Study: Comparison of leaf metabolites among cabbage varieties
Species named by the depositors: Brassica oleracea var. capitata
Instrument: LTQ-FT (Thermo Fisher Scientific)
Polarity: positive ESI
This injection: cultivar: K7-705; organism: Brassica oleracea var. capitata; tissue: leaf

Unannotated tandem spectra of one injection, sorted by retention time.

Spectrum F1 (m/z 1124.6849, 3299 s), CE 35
1066.6089[999]
1065.6301[595]
1106.6245[239]
1105.6367[139]
995.5706[65]
994.5607[46]
1038.5847[43]
1096.6880[34]
1095.5667[25]
1067.6079[21]
864.5452[21]

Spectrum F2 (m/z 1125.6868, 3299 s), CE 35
1067.6228[999]
1066.6705[566]
1107.6569[269]
1106.6082[121]
1065.9023[67]
996.7324[55]
995.6792[44]
1097.6807[35]
1096.6838[29]
1039.7719[29]
1038.8304[24]

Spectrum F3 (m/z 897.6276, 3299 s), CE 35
879.4431[999]
593.3452[438]
533.3610[276]
780.6086[244]
623.2691[229]
783.3535[214]
592.4433[168]
412.9395[167]
673.4146[166]
521.5255[149]
761.5401[133]
777.9958[133]
660.4730[129]
810.5463[129]
786.5922[124]
865.6542[123]
579.4418[92]
474.2603[90]
594.1540[87]
641.1091[85]
667.3506[84]
549.2897[83]
727.8125[75]
863.6083[72]
811.9382[72]
864.2133[67]
367.1339[61]
446.4014[60]
800.6058[53]
561.4271[51]
853.7839[50]
741.6108[49]
808.9597[48]
750.2172[46]
797.2966[46]
687.2149[45]

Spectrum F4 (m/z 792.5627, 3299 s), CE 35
613.3782[999]
595.5013[247]
553.6927[136]
757.3962[117]
335.3364[95]
774.5549[56]
775.4381[52]
357.0877[51]
535.4640[46]
512.4711[42]
310.7139[42]
479.1579[41]
680.0831[37]
511.2930[35]
742.1629[35]
326.1667[34]
489.7469[33]
251.0730[31]
549.3595[31]
429.3049[30]
503.7653[30]
630.6450[29]
628.9705[29]
525.5397[29]
539.6427[28]
485.1568[27]
274.9364[27]
342.2485[26]
371.2288[25]
756.5452[25]
444.7336[25]
505.2064[24]
497.4526[24]
446.2601[23]
743.0084[21]
369.0923[21]

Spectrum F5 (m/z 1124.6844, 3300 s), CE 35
1066.6376[999]
1065.6566[456]
1106.6737[220]
1105.8357[139]
995.5643[53]
1038.6765[48]
1096.6871[42]
994.5354[39]
864.4780[21]

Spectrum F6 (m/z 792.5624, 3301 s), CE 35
613.4958[999]
595.4184[161]
335.3463[80]
757.2625[58]
525.1152[52]
503.6043[52]
553.6193[50]
555.3690[46]
619.7727[39]
337.0819[35]
557.5455[35]
774.5165[31]
373.1033[30]
499.3259[27]
454.9294[27]
521.6814[27]
629.4767[25]
333.3581[23]
251.0219[23]
341.1069[22]
486.0151[22]
426.2571[21]
423.4878[20]

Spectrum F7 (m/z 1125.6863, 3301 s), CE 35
1066.5708[999]
1067.6251[992]
1107.7025[272]
1106.5745[220]
996.5879[70]
995.5825[65]
1039.6348[38]
1097.6646[37]
1096.5957[33]
1038.6902[28]
864.5438[23]

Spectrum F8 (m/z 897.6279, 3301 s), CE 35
593.2775[999]
879.3409[641]
780.1263[334]
533.3525[166]
548.3408[151]
863.1083[140]
781.2224[110]
830.6512[109]
786.4243[93]
283.2370[92]
853.5787[91]
771.2617[90]
742.1430[90]
592.2167[88]
811.5977[85]
729.5338[80]
590.9690[79]
655.8002[78]
812.6378[75]
297.3062[74]
369.0986[68]
466.9583[67]
768.6392[62]
727.5410[62]
429.4985[60]
783.4076[56]
766.4896[54]
280.1306[54]
539.1262[49]
589.2018[45]
484.8207[43]
575.2662[41]
640.2637[38]
642.4457[32]
685.7610[30]
681.3732[28]

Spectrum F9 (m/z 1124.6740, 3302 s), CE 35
1066.6299[999]
1065.7103[713]
1106.6036[261]
1105.6376[160]
995.6759[67]
994.5842[54]
1096.7073[43]
1038.6689[41]
1095.6558[30]
864.5173[28]
1037.6891[26]

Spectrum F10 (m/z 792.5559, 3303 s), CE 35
774.5287[999]
775.3714[963]
764.2410[809]
653.3586[639]
640.8036[467]
609.2171[432]
757.4639[359]
752.4651[359]
673.5037[333]
610.1243[299]
613.5000[297]
749.2714[290]
492.2537[260]
550.6506[234]
558.5802[207]
747.1827[196]
784.1929[175]
491.2056[168]
760.8390[155]
721.2896[122]
595.1543[107]
397.3151[105]
509.1737[101]
621.2200[96]
776.0532[94]
380.1719[85]
508.3608[80]
396.2595[70]
552.1736[65]
567.4697[64]
507.4665[63]
611.3392[59]

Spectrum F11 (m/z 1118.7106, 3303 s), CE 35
1102.1970[999]
987.8995[268]

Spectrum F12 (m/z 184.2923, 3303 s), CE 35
155.9812[999]
163.1474[465]
125.9753[359]
105.0334[353]
164.1513[238]
95.9888[189]
143.1348[188]
166.2044[115]
141.0713[75]
